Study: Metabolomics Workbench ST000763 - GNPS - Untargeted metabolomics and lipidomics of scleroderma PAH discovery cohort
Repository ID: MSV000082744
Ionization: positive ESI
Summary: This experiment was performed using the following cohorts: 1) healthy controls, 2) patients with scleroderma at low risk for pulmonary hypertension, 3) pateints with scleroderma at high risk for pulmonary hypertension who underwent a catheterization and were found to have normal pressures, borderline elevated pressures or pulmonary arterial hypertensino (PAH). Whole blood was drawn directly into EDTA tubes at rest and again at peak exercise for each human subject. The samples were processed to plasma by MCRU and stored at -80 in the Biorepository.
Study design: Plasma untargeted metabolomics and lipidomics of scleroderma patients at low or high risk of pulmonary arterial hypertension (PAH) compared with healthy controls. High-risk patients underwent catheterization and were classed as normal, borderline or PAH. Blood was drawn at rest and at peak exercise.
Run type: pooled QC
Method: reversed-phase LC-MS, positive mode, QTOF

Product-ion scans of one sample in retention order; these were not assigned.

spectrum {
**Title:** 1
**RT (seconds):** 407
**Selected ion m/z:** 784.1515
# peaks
184.0736|10000
185.0769|969
}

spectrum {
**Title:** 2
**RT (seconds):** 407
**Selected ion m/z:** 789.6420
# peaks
125.0002|380
184.0734|10000
185.0767|5406
186.0782|4121
187.0809|522
787.0829|719
}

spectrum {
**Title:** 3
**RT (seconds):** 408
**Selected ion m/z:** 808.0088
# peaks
146.9825|224
184.0738|4653
185.0767|520
603.5317|671
625.5170|2430
749.5074|2983
786.5989|9072
787.6031|10000
788.6063|4836
}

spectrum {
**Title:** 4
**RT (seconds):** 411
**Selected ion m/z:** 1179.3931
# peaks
184.0721|1008
429.3711|429
720.5864|411
742.5572|540
744.5914|688
760.6025|546
774.5977|902
775.6089|451
786.5960|10000
787.5895|758
787.6202|758
788.5839|455
788.6230|329
794.6078|1205
796.5935|483
797.5848|432
808.5836|973
809.5855|448
810.6275|487
812.6200|462
820.6396|361
834.6046|312
}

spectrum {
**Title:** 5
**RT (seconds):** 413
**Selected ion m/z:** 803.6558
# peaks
184.0735|2566
185.0764|184
413.2674|1145
744.5911|529
745.5940|6948
785.6516|165
803.6562|10000
}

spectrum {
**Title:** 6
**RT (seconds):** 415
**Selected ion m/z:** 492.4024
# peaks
60.0851|291
102.1288|10000
149.0208|208
307.0937|224
307.1044|486
363.1587|651
363.1791|1539
383.0190|334
411.1037|519
419.2343|1879
475.2988|2705
492.4012|5415
}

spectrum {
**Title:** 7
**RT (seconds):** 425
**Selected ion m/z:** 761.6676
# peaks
124.9994|249
184.0726|10000
185.0758|3737
186.0774|1468
743.6355|694
759.2144|288
}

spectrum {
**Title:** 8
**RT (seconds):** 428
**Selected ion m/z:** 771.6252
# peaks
184.0732|1748
185.0765|226
629.5524|693
630.5543|10000
}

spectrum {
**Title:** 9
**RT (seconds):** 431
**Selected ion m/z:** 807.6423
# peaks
579.5339|540
624.5681|1174
720.5532|358
748.5607|2069
807.6345|10000
}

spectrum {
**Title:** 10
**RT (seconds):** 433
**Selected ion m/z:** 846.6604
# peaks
184.0733|1823
788.6169|10000
}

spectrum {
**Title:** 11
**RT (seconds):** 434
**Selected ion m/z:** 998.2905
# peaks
207.0332|73
221.0870|97
223.0650|101
267.0016|144
281.0496|464
297.0798|104
341.0188|483
355.0710|1521
371.1019|1658
415.0478|106
429.0878|1242
445.1184|980
503.1134|623
519.1354|265
579.5499|57
725.1578|92
741.2008|63
921.6069|109
947.1992|56
963.2502|991
981.6246|129
998.2893|10000
}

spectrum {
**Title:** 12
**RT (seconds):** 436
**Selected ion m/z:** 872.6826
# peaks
184.0730|2489
785.6529|1690
813.5683|248
814.6342|10000
}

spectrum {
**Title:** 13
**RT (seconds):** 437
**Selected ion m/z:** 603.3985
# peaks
88.1136|10000
89.1166|1823
585.5687|1518
}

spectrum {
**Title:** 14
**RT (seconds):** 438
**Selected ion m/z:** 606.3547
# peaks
215.1429|2008
216.1465|1640
223.0517|4236
224.0551|2391
241.0623|1361
243.1745|895
244.1778|936
271.2058|4023
272.2093|5263
279.1145|10000
280.1178|8908
297.1258|2052
298.1287|1747
335.1774|7620
336.1811|9904
343.0864|1613
344.0905|1340
361.0966|934
438.1313|889
494.1947|2565
550.2569|4167
604.3834|945
}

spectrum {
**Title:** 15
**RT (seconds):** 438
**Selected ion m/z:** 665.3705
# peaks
159.0806|437
215.1421|1190
241.0603|429
259.0757|510
271.2039|712
279.1158|641
297.1263|419
301.1537|331
315.1359|557
335.1805|564
361.0965|560
417.1608|497
485.2804|386
493.1888|353
503.2837|341
511.1969|909
549.2459|468
567.2612|5928
605.3153|4761
623.3253|10000
630.5422|667
665.3757|6968
}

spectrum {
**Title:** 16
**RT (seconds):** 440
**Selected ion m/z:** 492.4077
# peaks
60.0855|222
88.1164|238
100.1136|438
102.1295|10000
363.1705|789
419.2304|1110
475.2949|1201
492.4032|5220
}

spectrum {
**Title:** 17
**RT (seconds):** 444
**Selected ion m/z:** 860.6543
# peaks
184.0735|1351
441.2836|692
677.5441|178
773.6514|7065
801.5434|512
801.5924|202
802.6265|5430
860.6549|10000
}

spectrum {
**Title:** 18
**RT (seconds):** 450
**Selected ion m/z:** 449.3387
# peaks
59.0634|7593
162.9480|235
262.2524|194
410.3022|450
419.3126|2245
419.8140|348
449.3361|10000
}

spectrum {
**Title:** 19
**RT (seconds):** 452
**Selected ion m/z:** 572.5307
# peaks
285.2386|225
299.2577|1884
313.2767|1807
327.2885|448
411.3549|270
537.4873|10000
555.4934|718
572.5286|4321
}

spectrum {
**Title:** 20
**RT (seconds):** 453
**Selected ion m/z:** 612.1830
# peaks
311.2545|235
312.2588|322
313.2742|1907
314.2782|2651
315.2816|1337
337.2765|1061
338.2781|2141
339.2831|1620
340.2924|382
341.2960|242
355.0698|627
356.0707|436
357.0698|941
575.5037|224
576.5071|1210
577.5104|10000
595.5184|756
612.1822|4741
}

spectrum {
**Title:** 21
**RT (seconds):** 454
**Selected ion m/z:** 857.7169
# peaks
184.0725|2433
194.1187|316
754.5492|326
762.4854|278
797.6657|335
799.6653|10000
813.6790|620
813.7140|323
840.6519|250
}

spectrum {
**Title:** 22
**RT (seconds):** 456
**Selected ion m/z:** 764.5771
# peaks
101.1060|117
101.1133|89
102.1299|1248
184.0767|105
253.2525|75
551.3326|181
579.5330|1472
607.3747|175
607.3964|322
663.4424|770
735.0792|129
764.5699|10000
}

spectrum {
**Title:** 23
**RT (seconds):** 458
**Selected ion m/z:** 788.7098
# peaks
86.0965|202
124.9998|510
184.0723|10000
185.0756|4096
770.6614|1697
786.1508|754
}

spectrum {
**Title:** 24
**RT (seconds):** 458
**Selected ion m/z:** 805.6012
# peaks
143.1544|187
184.0771|160
385.2732|1310
386.2756|1199
413.2519|62
414.2592|93
420.3247|859
421.3262|507
508.2735|92
509.2773|138
663.5670|90
664.5697|606
664.6020|83
732.5654|55
787.6021|64
796.6761|72
803.0626|87
805.5949|10000
}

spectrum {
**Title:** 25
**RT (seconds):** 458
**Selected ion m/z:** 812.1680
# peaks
184.0733|6809
185.0769|401
626.5845|1295
627.5915|1202
628.5953|902
652.6016|1141
653.6027|1083
750.5842|2243
751.5863|1708
752.5827|1618
753.5865|1357
776.5950|2258
777.6015|1909
782.6124|289
787.6687|7280
788.6747|7528
789.6675|433
809.6525|9573
810.6559|10000
812.1695|4651
}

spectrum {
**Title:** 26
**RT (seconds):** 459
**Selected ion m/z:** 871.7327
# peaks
184.0729|1414
813.6855|10000
871.7390|1956
}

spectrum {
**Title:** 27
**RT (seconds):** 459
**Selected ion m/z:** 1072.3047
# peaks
221.0818|58
223.0632|68
266.9991|137
281.0520|320
297.0824|94
341.0158|329
355.0706|1343
371.1021|1226
415.0377|63
429.0900|785
445.1220|903
503.1072|388
519.1401|205
577.1124|60
741.1820|66
815.2093|84
1037.2722|960
1072.3086|10000
}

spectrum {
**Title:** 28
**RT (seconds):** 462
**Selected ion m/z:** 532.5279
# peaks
89.0055|201
89.0609|345
115.0209|299
133.0860|293
143.0166|2378
151.0964|3079
161.0265|302
329.2150|2886
333.3025|356
515.4111|10000
532.5315|6738
}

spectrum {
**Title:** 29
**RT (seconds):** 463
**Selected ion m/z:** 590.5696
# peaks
89.0594|175
133.0859|272
151.0943|69
177.1148|135
195.1234|1691
200.2375|331
308.3026|123
309.2766|68
309.2900|86
310.3121|1027
326.2991|54
328.3242|550
377.3185|95
377.3364|81
391.3270|83
391.3457|190
447.3445|103
573.4017|230
590.5658|10000
}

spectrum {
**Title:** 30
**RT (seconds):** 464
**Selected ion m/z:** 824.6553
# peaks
184.0737|1143
640.6038|52
641.6048|307
652.6002|317
764.5886|60
765.5979|739
776.5963|515
777.5996|56
813.6854|2330
814.6902|207
824.6625|10000
}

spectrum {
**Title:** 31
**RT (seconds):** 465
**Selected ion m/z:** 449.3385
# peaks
59.0633|6465
419.3297|198
449.3393|10000
}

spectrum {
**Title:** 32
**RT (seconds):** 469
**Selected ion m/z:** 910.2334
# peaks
184.0737|301
281.0485|282
297.0818|168
341.0179|237
343.0184|184
355.0681|914
356.0741|423
357.0669|445
371.1024|776
372.1021|507
373.1008|600
429.0836|332
430.0878|191
431.0838|273
445.1172|378
446.1168|264
447.1151|517
792.6719|172
823.6740|129
825.6781|216
852.6818|3108
910.2343|10000
}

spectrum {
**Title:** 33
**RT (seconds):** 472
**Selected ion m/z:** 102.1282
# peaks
53.0052|100
58.0680|496
60.0477|4841
60.0845|3757
74.0980|175
84.0837|112
102.1293|10000
}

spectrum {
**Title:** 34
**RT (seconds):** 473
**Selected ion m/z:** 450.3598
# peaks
59.0631|5728
60.0649|911
60.0837|562
88.1139|242
113.1387|213
149.0214|242
162.9453|1045
184.0768|233
222.0223|833
250.2641|272
264.2667|1138
411.3139|2217
411.8154|631
420.3191|10000
420.8201|1962
421.3268|441
}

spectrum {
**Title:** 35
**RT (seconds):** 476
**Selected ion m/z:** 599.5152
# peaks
59.0629|1793
231.0983|759
314.2780|146
325.2726|107
326.2728|168
413.2707|103
564.5031|573
564.5286|95
597.5717|78
599.5135|10000
}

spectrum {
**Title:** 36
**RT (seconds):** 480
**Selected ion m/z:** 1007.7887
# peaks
413.2659|6030
617.5113|10000
1007.7858|6157
}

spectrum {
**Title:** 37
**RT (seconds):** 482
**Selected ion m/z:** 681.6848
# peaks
59.0631|1690
60.0659|323
60.0818|725
88.1132|1211
262.2586|272
369.3483|243
495.2558|312
495.2799|250
496.2548|250
496.2772|701
551.3463|527
552.3243|1931
576.5774|808
603.5264|276
604.5453|483
604.5973|276
608.3923|2540
643.5236|1423
663.5699|217
664.4531|10000
664.5646|362
681.6886|4404
}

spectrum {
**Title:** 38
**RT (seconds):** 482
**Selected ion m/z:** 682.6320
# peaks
59.0612|98
60.0662|73
60.0849|82
88.0776|102
88.1130|2412
100.1139|108
339.2941|253
369.3540|509
496.2599|64
553.3315|221
577.5696|139
594.6093|70
600.5671|106
609.4080|356
622.3328|108
647.6305|294
664.5956|261
664.6363|56
665.4381|439
665.4670|716
665.5710|112
682.6290|10000
}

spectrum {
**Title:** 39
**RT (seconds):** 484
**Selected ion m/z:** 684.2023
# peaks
73.0487|66
147.0659|113
207.0328|244
221.0814|449
266.9994|176
281.0486|323
295.1009|61
324.9902|52
341.0172|1509
355.0694|1054
400.9847|210
429.0879|2542
489.0537|143
649.5706|101
651.1406|53
682.0159|99
684.2015|10000
}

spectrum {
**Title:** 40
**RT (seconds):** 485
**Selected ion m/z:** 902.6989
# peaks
184.0729|1035
815.6962|1451
843.5948|70
844.6760|51
867.6987|59
902.6968|10000
}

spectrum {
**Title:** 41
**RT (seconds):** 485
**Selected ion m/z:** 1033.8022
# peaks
413.2659|3337
642.5795|323
643.5270|10000
1033.8024|4929
}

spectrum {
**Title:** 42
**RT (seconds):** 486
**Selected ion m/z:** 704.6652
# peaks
59.0605|278
59.0661|718
184.0765|917
185.0770|296
318.2127|311
369.3485|880
370.3527|587
687.6530|1200
704.6658|10000
}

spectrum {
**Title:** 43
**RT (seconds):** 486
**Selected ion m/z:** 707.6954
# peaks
59.0629|2113
88.1129|10000
271.2383|1358
321.2184|1478
602.5723|7086
609.5319|4071
630.5424|3106
690.6619|3250
}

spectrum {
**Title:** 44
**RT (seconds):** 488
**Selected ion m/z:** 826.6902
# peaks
184.0739|2260
654.6135|1027
778.6078|2449
779.6108|215
815.7001|10000
816.7010|1099
}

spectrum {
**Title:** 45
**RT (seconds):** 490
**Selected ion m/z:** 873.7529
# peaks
184.0736|1445
815.7010|10000
873.7508|2766
}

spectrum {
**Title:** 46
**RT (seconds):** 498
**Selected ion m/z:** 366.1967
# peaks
88.1132|4380
201.0451|1225
223.1100|212
279.0936|10000
324.1906|383
349.2897|331
}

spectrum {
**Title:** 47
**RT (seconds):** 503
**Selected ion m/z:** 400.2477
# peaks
74.0977|207
88.1127|10000
121.0657|204
177.1147|256
200.0676|204
271.1514|1011
271.1633|237
300.1660|457
311.2996|677
339.9438|354
339.9823|266
383.1564|376
383.2589|598
383.2798|2087
400.2534|6099
}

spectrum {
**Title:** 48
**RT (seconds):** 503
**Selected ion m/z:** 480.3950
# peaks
88.1130|10000
89.1160|3789
90.1175|206
372.9698|237
480.3940|9346
}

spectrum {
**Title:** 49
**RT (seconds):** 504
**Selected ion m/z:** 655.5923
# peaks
59.0629|275
264.2711|299
265.2766|252
266.2585|313
282.2778|591
283.2842|527
300.2904|628
301.2929|252
319.3051|305
355.2844|985
356.2864|1088
381.2982|1172
382.3034|1420
383.3093|388
384.3249|322
409.3337|558
410.3315|478
438.3608|402
550.4905|1735
619.6163|1275
620.5677|1196
637.6281|10000
}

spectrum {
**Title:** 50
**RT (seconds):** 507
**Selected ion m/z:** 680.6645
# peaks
59.0630|1134
263.2374|151
369.3552|203
379.2856|148
381.3012|1521
383.3148|2234
407.3154|1082
409.3308|397
435.3470|572
437.3617|186
463.3770|705
491.4144|168
495.2644|188
519.4393|451
547.4705|665
575.5020|1244
603.5319|471
604.6052|314
607.3883|280
645.5624|137
663.4565|1404
680.6647|10000
}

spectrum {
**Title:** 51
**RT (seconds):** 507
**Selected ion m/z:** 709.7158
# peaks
88.1134|3162
236.2380|132
264.2685|187
586.6021|148
604.6028|1735
622.6183|610
709.7193|10000
}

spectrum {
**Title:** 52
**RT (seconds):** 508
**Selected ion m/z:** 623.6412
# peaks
236.2369|1654
237.2407|1268
254.2468|252
264.2697|595
265.2725|534
575.5931|272
587.5954|1031
605.5428|272
605.6055|10000
}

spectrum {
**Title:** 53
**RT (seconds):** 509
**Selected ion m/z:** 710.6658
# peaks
88.1137|10000
89.1164|923
236.2385|292
381.3516|212
587.5873|263
603.6906|266
604.5739|267
604.6046|386
605.6099|4590
623.6140|2539
644.6091|275
666.5703|385
669.2159|421
675.6158|634
692.5312|214
}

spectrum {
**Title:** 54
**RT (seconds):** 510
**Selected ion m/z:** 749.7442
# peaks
88.1098|186
101.1090|151
102.1283|2089
264.2732|113
308.2813|122
369.3532|89
370.3494|178
432.3659|336
614.6025|172
630.6048|174
630.6315|679
631.6271|174
632.6118|556
632.6266|349
648.5372|176
648.6324|294
650.6260|88
650.6491|648
689.5737|485
714.6658|247
747.3809|189
749.7415|10000
}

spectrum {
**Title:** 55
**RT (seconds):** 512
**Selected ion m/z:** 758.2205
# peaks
147.0661|162
184.0731|105
207.0323|163
221.0851|368
266.9989|98
281.0517|1730
295.1048|108
326.9701|102
341.0176|868
355.0719|563
415.0375|600
429.0899|999
503.1077|1343
741.1966|63
758.2218|10000
}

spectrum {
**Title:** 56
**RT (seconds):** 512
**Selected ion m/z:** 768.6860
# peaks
88.1127|1730
184.0745|228
334.3206|64
495.3966|94
524.3815|80
579.5294|133
627.5251|297
627.5514|53
670.6066|73
686.5677|74
686.5938|83
768.6844|10000
}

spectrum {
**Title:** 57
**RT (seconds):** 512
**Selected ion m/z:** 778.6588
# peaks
88.1131|213
193.0154|163
209.0172|169
221.0479|1511
237.0438|225
461.2936|449
473.3307|2556
491.3489|707
672.6016|182
683.5762|183
701.5745|155
725.6046|677
731.5756|206
731.6129|158
743.6223|7646
760.6398|339
761.6031|159
761.6355|567
761.6583|637
776.1623|163
778.6591|10000
}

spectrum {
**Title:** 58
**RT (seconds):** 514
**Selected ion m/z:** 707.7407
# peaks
59.0627|10000
102.1290|6231
262.2505|2003
407.3175|3101
408.3205|3009
409.3280|2571
410.3347|4357
411.3551|1039
412.3512|3118
436.3534|1311
462.3579|1175
546.4624|3553
574.4899|1729
602.5226|6040
606.6115|4138
630.5531|878
630.6122|4179
631.6223|2339
648.6290|3476
672.5756|1927
690.5732|2856
705.4028|871
}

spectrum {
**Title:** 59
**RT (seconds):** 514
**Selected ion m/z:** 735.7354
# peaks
88.1135|2700
262.2539|267
278.2830|63
612.6106|108
618.6227|346
630.6170|1400
636.6290|124
648.6281|709
733.3845|76
735.7327|10000
}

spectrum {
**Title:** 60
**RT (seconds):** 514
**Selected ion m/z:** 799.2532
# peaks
59.0622|597
59.0698|310
149.0242|1313
167.0311|788
184.0754|498
261.2226|270
279.1580|629
280.1567|140
391.2782|2942
391.2996|290
391.3089|165
392.2862|4094
408.3174|254
521.4512|184
521.4827|191
543.4153|780
571.4756|200
599.4880|409
599.5450|307
739.5494|114
739.5935|455
799.2519|10000
}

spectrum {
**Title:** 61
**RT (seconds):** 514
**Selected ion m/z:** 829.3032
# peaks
88.1132|3323
184.0731|10000
282.2774|1831
301.1526|1890
529.3817|3759
649.6681|1388
659.6042|700
749.5760|2983
769.5455|3399
769.5931|3023
811.7095|3492
812.6178|1552
812.6540|777
812.6741|1553
812.6978|3107
829.3126|3530
}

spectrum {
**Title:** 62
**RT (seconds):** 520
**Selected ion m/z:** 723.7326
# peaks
88.1133|3667
264.2691|287
282.2777|95
369.3512|811
370.3554|1118
600.6042|173
618.6183|2284
624.6285|74
636.6286|966
688.5729|140
706.5060|82
723.7332|10000
}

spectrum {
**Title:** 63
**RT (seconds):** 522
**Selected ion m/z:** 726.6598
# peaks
88.1134|2629
102.1286|53
308.2957|118
357.2098|85
369.3510|314
370.3502|153
371.3651|173
372.3648|58
495.4492|224
523.4719|265
523.5087|68
607.5529|74
638.6208|75
639.6502|57
709.5359|80
709.6187|117
726.6550|10000
}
